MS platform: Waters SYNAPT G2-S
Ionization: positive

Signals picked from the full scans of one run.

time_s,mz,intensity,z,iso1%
339,89.933,2.0e2,-,-
339,168.950,1.8e2,-,-
339,199.145,2.6e2,-,-
339,260.937,1.5e2,-,-
342,161.008,4.1e2,-,-
342,141.929,2.5e2,-,-
342,90.970,1.7e2,-,-
342,101.933,1.0e2,-,-
342,192.945,2.9e2,-,-
342,167.912,2.2e2,-,-
342,86.011,1.5e2,-,-
343,138.958,2.5e2,-,-
344,110.002,2.1e2,-,-
344,101.943,1.9e2,-,-
344,168.009,1.3e2,-,-
345,301.078,2.9e2,-,-
345,96.965,1.2e2,-,-
347,275.048,3.3e2,-,-
347,209.924,3.2e2,-,-
347,184.987,2.2e2,-,-
347,172.128,2.0e2,-,-
347,183.092,1.8e2,-,-
347,228.230,1.8e2,-,-
347,122.013,1.5e2,-,-
347,105.028,1.3e2,-,-
347,114.962,4.3e2,-,-
347,313.906,3.4e2,-,-
347,143.953,3.1e2,-,-
347,279.865,2.7e2,-,-
347,258.887,2.3e2,-,-
347,181.106,1.9e2,-,-
347,124.965,1.6e2,-,-
347,282.905,1.3e2,-,-
348,316.214,6.1e2,-,-
348,429.249,3.4e2,-,-
348,414.279,1.3e2,-,-
349,225.108,3.8e2,-,-
349,136.106,2.5e2,-,-
349,170.092,2.4e2,-,-
349,140.955,2.3e2,-,-
349,115.000,1.7e2,-,-
350,215.124,3.9e2,-,-
350,413.271,3.3e2,-,-
350,245.094,2.3e2,-,-
350,98.963,2.2e2,-,-
350,112.963,2.1e2,-,-
350,168.950,1.8e2,-,-
350,166.953,3.8e2,-,-
350,218.105,2.8e2,-,-
350,86.012,2.3e2,-,-
350,218.924,1.6e2,-,-
351,230.888,6.4e2,-,-
351,172.148,1.8e2,-,-
352,215.086,4.0e2,-,-
352,177.945,2.7e2,-,-
352,183.110,2.6e2,-,-
352,207.982,2.2e2,-,-
352,98.979,2.1e2,-,-
352,142.985,1.8e2,-,-
352,133.060,1.4e2,-,-
354,231.117,5.0e2,-,-
354,151.917,2.8e2,-,-
354,130.059,1.8e2,-,-
354,131.078,1.6e2,-,-
354,216.097,1.6e2,-,-
355,416.235,6.4e2,-,-
355,395.116,5.1e2,-,-
355,179.059,3.3e2,-,-
355,90.970,3.2e2,-,-
355,137.036,2.0e2,-,-
355,88.975,1.6e2,-,-
355,153.085,1.3e2,-,-
355,96.931,1.2e2,-,-
355,122.090,1.1e2,-,-
356,85.021,5.1e2,-,-
356,114.085,4.8e2,-,-
356,140.960,2.6e2,-,-
356,241.882,2.0e2,-,-
356,219.171,1.7e2,-,-
357,135.074,1.9e2,-,-
357,101.943,1.8e2,-,-
357,236.938,1.7e2,-,-
358,138.966,3.8e2,-,-
358,101.934,1.2e2,-,-
359,89.933,2.8e2,-,-
359,131.997,2.0e2,-,-
359,136.070,1.6e2,-,-
359,136.106,1.6e2,-,-
359,209.980,1.6e2,-,-
360,190.929,3.4e2,-,-
360,209.977,2.7e2,-,-
360,195.998,2.0e2,-,-
360,114.967,1.9e2,-,-
360,201.883,1.7e2,-,-
361,157.998,3.6e2,-,-
361,152.974,3.0e2,-,-
361,103.949,2.4e2,-,-
361,156.957,1.7e2,-,-
361,194.001,1.3e2,-,-
361,60.980,1.1e2,-,-
361,194.951,2.2e2,-,-
363,197.125,2.8e2,-,-
363,229.101,3.8e2,-,-
363,199.179,2.7e2,-,-
363,98.964,2.3e2,-,-
363,93.968,2.0e2,-,-
363,141.929,1.9e2,-,-
363,122.054,1.4e2,-,-
364,413.275,2.4e2,-,-
364,124.958,2.1e2,-,-
364,101.933,1.6e2,-,-
365,172.602,6.7e2,-,-
365,121.965,1.5e2,-,-
365,123.075,1.3e2,-,-
367,228.121,4.5e2,-,-
367,126.981,3.4e2,-,-
367,97.984,2.4e2,-,-
367,198.937,2.3e2,-,-
367,201.107,3.7e2,-,-
367,140.961,2.7e2,-,-
367,272.881,2.2e2,-,-
367,247.892,2.2e2,-,-
367,118.080,2.1e2,-,-
367,140.086,1.7e2,-,-
367,222.955,1.2e2,-,-
368,140.955,2.8e2,-,-
368,161.009,2.8e2,-,-
368,261.126,2.2e2,-,-
368,193.926,2.1e2,-,-
368,260.183,1.7e2,-,-
368,133.059,1.6e2,-,-
368,181.982,1.6e2,-,-
369,268.908,3.2e2,-,-
369,191.912,2.1e2,-,-
369,115.001,1.7e2,-,-
369,115.973,1.3e2,-,-
369,90.970,3.9e2,-,-
369,174.122,3.4e2,-,-
369,138.983,2.2e2,-,-
369,284.297,1.8e2,-,-
369,345.221,1.8e2,-,-
370,183.109,4.2e2,-,-
370,313.908,2.7e2,-,-
370,246.861,2.3e2,-,-
370,167.913,2.0e2,-,-
370,97.954,1.8e2,-,-
370,137.036,1.6e2,-,-
371,143.954,3.5e2,-,-
371,140.998,2.8e2,-,-
371,130.059,2.0e2,-,-
372,94.958,4.7e2,-,-
372,372.263,4.2e2,-,-
372,130.961,4.0e2,-,-
372,140.989,3.1e2,-,-
372,268.911,2.7e2,-,-
372,192.936,2.7e2,-,-
372,173.045,1.9e2,-,-
372,239.087,1.9e2,-,-
372,239.149,1.6e2,-,-
373,365.162,6.6e2,-,-
373,133.080,2.5e2,-,-
373,127.950,2.2e2,-,-
373,150.122,1.9e2,-,-
373,223.091,1.8e2,-,-
373,187.122,1.7e2,-,-
373,199.177,3.9e2,-,-
373,144.976,3.1e2,-,-
373,192.945,2.8e2,-,-
373,344.233,2.4e2,-,-
373,152.975,1.8e2,-,-
374,114.085,4.8e2,-,-
374,170.090,3.4e2,-,-
374,320.206,2.5e2,-,-
374,413.271,2.2e2,-,-
374,182.129,1.1e2,-,-
375,127.973,4.1e2,-,-
375,179.059,3.2e2,-,-
375,172.128,2.3e2,-,-
375,82.007,2.0e2,-,-
375,86.011,1.6e2,-,-
375,220.932,1.3e2,-,-
376,195.909,5.1e2,-,-
376,100.926,2.9e2,-,-
376,143.034,1.8e2,-,-
376,179.103,2.8e2,-,-
376,130.153,2.8e2,-,-
376,131.998,2.4e2,-,-
376,158.956,1.8e2,-,-
376,284.295,1.7e2,-,-
376,124.950,1.6e2,-,-
377,207.982,3.0e2,-,-
377,112.960,2.1e2,-,-
377,101.959,1.8e2,-,-
377,156.097,1.8e2,-,-
377,214.112,1.7e2,-,-
380,258.884,2.3e2,-,-
380,222.955,1.3e2,-,-
380,219.051,4.9e2,-,-
380,192.158,3.3e2,-,-
381,161.007,4.2e2,-,-
